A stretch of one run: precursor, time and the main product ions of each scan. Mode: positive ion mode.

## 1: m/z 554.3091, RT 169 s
• 60.084 = 2
• 83.998 = 2
• 86.096 = 11
• 91.054 = 2
• 95.964 = 2
• 104.109 = 73
• 123.925 = 2
• 124.997 = 2
• 131.075 = 2
• 136.064 = 6
• 161.840 = 2
• 177.049 = 2
• 179.042 = 2
• 184.079 = 100
• 185.088 = 6
• 185.865 = 2
• 191.978 = 2
• 204.126 = 2
• 224.110 = 2
• 240.097 = 4
• 242.035 = 6
• 243.015 = 2
• 258.116 = 6
• 262.039 = 2
• 282.047 = 2
• 285.050 = 2
• 311.269 = 2
• 312.277 = 2
• 476.343 = 4
• 477.334 = 4
• 494.346 = 6
• 495.350 = 11
• 496.348 = 4
• 518.347 = 4
• 536.290 = 6
• 554.310 = 14

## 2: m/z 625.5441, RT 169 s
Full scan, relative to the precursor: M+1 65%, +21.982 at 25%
• 67.059 = 14
• 69.070 = 7
• 81.071 = 7
• 83.089 = 7
• 85.112 = 7
• 94.020 = 7
• 95.092 = 7
• 104.109 = 14
• 121.108 = 7
• 133.098 = 7
• 135.089 = 7
• 158.077 = 7
• 162.939 = 7
• 173.105 = 7
• 184.093 = 7
• 185.134 = 7
• 186.978 = 7
• 203.192 = 7
• 221.090 = 14
• 222.099 = 14
• 233.160 = 29
• 242.024 = 7
• 247.255 = 7
• 265.257 = 7
• 269.234 = 7
• 287.249 = 7
• 295.704 = 7
• 313.132 = 7
• 315.015 = 7
• 339.301 = 60
• 341.324 = 7
• 343.248 = 7
• 349.706 = 7
• 361.099 = 14
• 497.294 = 14
• 625.550 = 100

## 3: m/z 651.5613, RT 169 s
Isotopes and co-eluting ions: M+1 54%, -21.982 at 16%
• 71.087 = 6
• 83.091 = 3
• 91.054 = 3
• 95.092 = 6
• 107.845 = 3
• 109.102 = 3
• 111.118 = 3
• 121.103 = 3
• 124.083 = 3
• 133.093 = 3
• 135.095 = 3
• 161.133 = 3
• 171.123 = 6
• 179.172 = 3
• 184.081 = 6
• 184.864 = 3
• 197.143 = 3
• 200.154 = 3
• 211.153 = 3
• 233.166 = 3
• 267.277 = 6
• 286.147 = 3
• 297.200 = 3
• 313.129 = 3
• 329.173 = 3
• 330.238 = 3
• 339.301 = 6
• 340.989 = 3
• 341.316 = 3
• 344.300 = 3
• 367.264 = 3
• 494.665 = 3
• 562.902 = 3
• 566.626 = 3
• 625.550 = 26
• 651.562 = 100

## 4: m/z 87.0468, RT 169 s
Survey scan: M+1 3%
• 41.039 = 21
• 42.004 = 21
• 43.022 = 100
• 44.051 = 21
• 47.898 = 21
• 48.030 = 21
• 50.056 = 21
• 52.055 = 25
• 52.927 = 21
• 54.967 = 21
• 56.087 = 21
• 57.019 = 21
• 58.080 = 21
• 60.041 = 21
• 67.074 = 21
• 68.065 = 21
• 69.956 = 21
• 72.939 = 21
• 73.079 = 21
• 74.013 = 21
• 75.950 = 21
• 79.071 = 21
• 81.908 = 21

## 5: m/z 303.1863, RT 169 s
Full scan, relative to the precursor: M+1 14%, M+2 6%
• 43.018 = 10
• 56.048 = 10
• 74.012 = 10
• 79.056 = 10
• 81.073 = 15
• 84.083 = 10
• 86.010 = 10
• 86.988 = 10
• 91.054 = 10
• 93.077 = 10
• 95.088 = 15
• 97.015 = 24
• 113.048 = 10
• 121.101 = 10
• 123.038 = 10
• 130.072 = 19
• 135.121 = 19
• 137.049 = 15
• 139.064 = 10
• 145.104 = 15
• 146.067 = 15
• 147.124 = 15
• 159.095 = 29
• 163.119 = 19
• 169.110 = 10
• 170.071 = 15
• 182.157 = 100
• 197.110 = 15
• 205.113 = 19
• 206.157 = 15
• 223.118 = 24
• 224.171 = 15
• 240.149 = 83
• 257.180 = 15
• 258.159 = 27
• 286.155 = 19

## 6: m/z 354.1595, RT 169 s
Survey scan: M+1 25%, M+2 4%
• 67.044 = 5
• 69.033 = 5
• 122.033 = 5
• 130.069 = 39
• 132.089 = 5
• 133.077 = 5
• 134.063 = 27
• 136.077 = 16
• 138.065 = 5
• 139.034 = 5
• 144.019 = 5
• 148.043 = 5
• 149.074 = 5
• 149.869 = 5
• 150.059 = 100
• 152.073 = 80
• 158.091 = 16
• 159.096 = 27
• 163.095 = 37
• 165.887 = 11
• 181.104 = 16
• 188.073 = 11
• 207.087 = 29
• 225.095 = 92
• 242.065 = 11
• 249.117 = 27
• 263.126 = 22
• 267.121 = 27
• 275.130 = 27
• 279.114 = 11
• 280.129 = 11
• 281.132 = 31
• 286.157 = 11
• 292.155 = 22
• 293.136 = 27
• 310.169 = 16

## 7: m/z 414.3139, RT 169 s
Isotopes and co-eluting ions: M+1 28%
• 40.970 = 4
• 75.061 = 8
• 80.935 = 4
• 84.046 = 25
• 84.994 = 4
• 97.997 = 4
• 99.102 = 4
• 101.075 = 15
• 102.056 = 12
• 129.069 = 8
• 130.052 = 73
• 130.902 = 4
• 136.066 = 38
• 141.075 = 8
• 147.083 = 100
• 150.060 = 8
• 152.076 = 8
• 163.090 = 4
• 165.094 = 4
• 169.065 = 4
• 170.055 = 15
• 175.093 = 4
• 186.089 = 4
• 187.078 = 15
• 189.007 = 4
• 189.167 = 4
• 204.112 = 8
• 207.089 = 4
• 211.213 = 19
• 219.959 = 4
• 231.017 = 4
• 234.137 = 4
• 240.238 = 8
• 268.236 = 15
• 275.130 = 12
• 293.139 = 8

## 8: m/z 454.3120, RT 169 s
• 44.052 = 2
• 57.072 = 5
• 67.052 = 2
• 69.069 = 2
• 71.083 = 2
• 81.067 = 2
• 83.119 = 2
• 85.111 = 2
• 87.057 = 5
• 95.086 = 5
• 97.114 = 2
• 109.101 = 5
• 111.121 = 2
• 116.039 = 2
• 123.119 = 2
• 130.055 = 2
• 133.066 = 19
• 135.123 = 2
• 136.067 = 2
• 137.158 = 2
• 139.148 = 2
• 147.080 = 5
• 148.834 = 2
• 151.161 = 2
• 184.083 = 7
• 187.066 = 2
• 190.088 = 2
• 191.014 = 2
• 211.219 = 2
• 239.251 = 5
• 257.263 = 7
• 268.238 = 5
• 282.290 = 5
• 294.299 = 5
• 313.288 = 100
• 322.285 = 5

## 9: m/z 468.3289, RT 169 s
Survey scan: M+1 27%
• 86.095 = 3
• 136.069 = 4
• 184.079 = 100
• 313.286 = 2
• 327.302 = 5

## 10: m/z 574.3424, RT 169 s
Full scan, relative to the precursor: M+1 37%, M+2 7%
• 86.098 = 4
• 104.111 = 18
• 136.069 = 2
• 182.090 = 5
• 184.085 = 2
• 202.984 = 2
• 262.062 = 67
• 263.073 = 2
• 264.063 = 2
• 313.288 = 5
• 354.289 = 2
• 358.217 = 2
• 385.288 = 4
• 508.397 = 2
• 526.409 = 4
• 556.336 = 6
• 572.533 = 2
• 574.337 = 100

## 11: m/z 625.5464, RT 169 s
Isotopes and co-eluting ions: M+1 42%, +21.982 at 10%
• 83.089 = 13
• 104.112 = 7
• 105.072 = 7
• 111.126 = 7
• 119.090 = 10
• 121.106 = 7
• 135.121 = 3
• 141.098 = 3
• 143.093 = 3
• 145.106 = 3
• 149.137 = 3
• 152.923 = 3
• 161.129 = 3
• 165.170 = 3
• 173.107 = 3
• 184.081 = 3
• 187.133 = 3
• 188.213 = 3
• 201.174 = 3
• 202.183 = 3
• 203.192 = 10
• 231.799 = 3
• 233.158 = 10
• 262.060 = 18
• 265.273 = 10
• 269.236 = 7
• 304.861 = 3
• 313.283 = 3
• 316.198 = 3
• 326.222 = 3
• 334.316 = 3
• 337.277 = 3
• 339.307 = 44
• 556.333 = 7
• 574.353 = 81
• 625.550 = 100

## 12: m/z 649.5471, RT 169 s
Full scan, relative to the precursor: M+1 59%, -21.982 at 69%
• 67.058 = 6
• 83.087 = 6
• 113.102 = 3
• 119.090 = 3
• 121.109 = 3
• 123.120 = 6
• 129.052 = 3
• 131.092 = 3
• 133.116 = 3
• 135.120 = 3
• 136.067 = 3
• 144.945 = 3
• 145.101 = 6
• 147.122 = 3
• 148.034 = 3
• 159.119 = 3
• 161.136 = 3
• 163.153 = 6
• 167.956 = 3
• 179.191 = 6
• 187.160 = 6
• 191.937 = 3
• 201.178 = 3
• 223.046 = 3
• 224.851 = 3
• 246.068 = 3
• 247.271 = 3
• 265.266 = 6
• 268.851 = 6
• 276.009 = 3
• 280.339 = 3
• 339.301 = 13
• 561.729 = 6
• 625.356 = 6
• 625.560 = 32
• 649.547 = 100

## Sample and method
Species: Homo sapiens
Mass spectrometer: ABI Sciex 6600 TripleTOF
Preparation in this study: Cells extracted with acetonitrile:methanol:water 2:2:1 with labeled internal standards, homogenized, sonicated, dried, reconstituted in 50% acetonitrile; HILIC (BEH Amide) UPLC with TripleTOF 6600 IDA, positive mode.
Sample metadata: genotype: YEATS5 knockdown; strain: MCF-7; material: breast cancer cells; chromatography: Reversed phase; ACQUITY UPLC BEH Amide (100 x 2.1mm,1.7um)
Title: Untargeted metabolomic profile in control and YEATS4 knockdown MCF-7 cells
